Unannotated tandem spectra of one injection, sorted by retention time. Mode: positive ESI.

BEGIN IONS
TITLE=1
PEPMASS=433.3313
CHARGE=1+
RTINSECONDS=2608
85.1084 29
127.1102 56
141.0653 61
149.0008 23
275.0779 100
289.1456 94
293.1465 25
307.1973 19
320.9464 54
322.9315 35
END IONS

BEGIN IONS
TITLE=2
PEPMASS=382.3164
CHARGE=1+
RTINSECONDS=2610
103.0357 100
175.0452 61
308.1062 2
319.2651 4
322.2757 2
323.7993 2
337.2404 18
338.2453 2
364.3122 26
365.3496 14
END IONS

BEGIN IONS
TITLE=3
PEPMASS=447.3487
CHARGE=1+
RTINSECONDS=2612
85.1170 14
99.0885 13
141.0595 60
148.9314 5
289.0635 100
307.1253 23
END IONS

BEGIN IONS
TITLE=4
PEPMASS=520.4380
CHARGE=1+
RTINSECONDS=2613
155.1543 9
390.2906 8
447.3949 8
457.4119 14
460.3912 8
475.2717 100
501.4692 11
502.4096 50
503.2950 27
504.1898 13
END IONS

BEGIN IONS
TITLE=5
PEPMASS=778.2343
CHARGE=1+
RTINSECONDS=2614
183.9737 14
371.0894 18
373.0572 13
431.0475 13
447.0934 13
503.1289 12
504.1432 10
505.1589 31
742.2777 12
743.1854 100
END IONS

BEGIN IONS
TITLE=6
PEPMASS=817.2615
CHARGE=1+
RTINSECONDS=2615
184.1945 3
198.9522 4
562.3442 3
600.7488 3
601.5731 100
602.2427 6
632.6791 4
633.6743 17
645.5856 3
800.7532 3
END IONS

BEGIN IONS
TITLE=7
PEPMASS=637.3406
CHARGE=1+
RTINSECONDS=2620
229.0214 6
285.0861 5
297.0581 16
353.1331 22
367.2151 10
375.0822 41
417.2245 4
431.1596 100
432.2114 9
581.2005 15
END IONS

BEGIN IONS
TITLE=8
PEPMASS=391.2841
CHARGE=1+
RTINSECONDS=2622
113.0807 35
148.9845 100
167.0505 21
260.9865 23
279.1396 99
328.1118 2
373.3620 6
END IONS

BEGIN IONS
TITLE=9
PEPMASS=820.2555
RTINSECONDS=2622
221.9110 34
339.2136 9
575.5134 81
576.5109 100
602.5068 24
603.5526 14
621.5775 20
647.5715 19
648.5413 10
719.5269 21
END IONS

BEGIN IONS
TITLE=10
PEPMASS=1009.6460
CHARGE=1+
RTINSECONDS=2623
423.3586 28
563.3961 31
797.8718 27
935.5774 34
946.8553 41
949.6357 57
951.4204 29
965.5709 28
991.6664 100
1001.3137 42
END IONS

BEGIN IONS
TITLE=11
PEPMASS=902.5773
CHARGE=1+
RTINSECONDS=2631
286.9535 28
455.4499 22
815.5532 74
816.5586 38
817.5819 100
818.5336 23
842.5774 16
844.7479 24
884.6902 36
885.7512 19
END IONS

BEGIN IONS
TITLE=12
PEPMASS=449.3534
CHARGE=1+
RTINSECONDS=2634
99.0603 17
100.0731 11
141.0852 63
142.0593 52
289.1904 38
290.1035 100
291.1024 99
308.1367 17
309.1553 23
431.3458 11
END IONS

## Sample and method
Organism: Mus musculus
Mass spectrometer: LTQ Orbitrap Velos Pro
Time: 1 days
Material: lung
Method: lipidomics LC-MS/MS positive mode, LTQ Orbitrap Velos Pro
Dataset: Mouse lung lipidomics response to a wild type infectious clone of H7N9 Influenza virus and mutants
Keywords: omics, lipidomics, H7N9
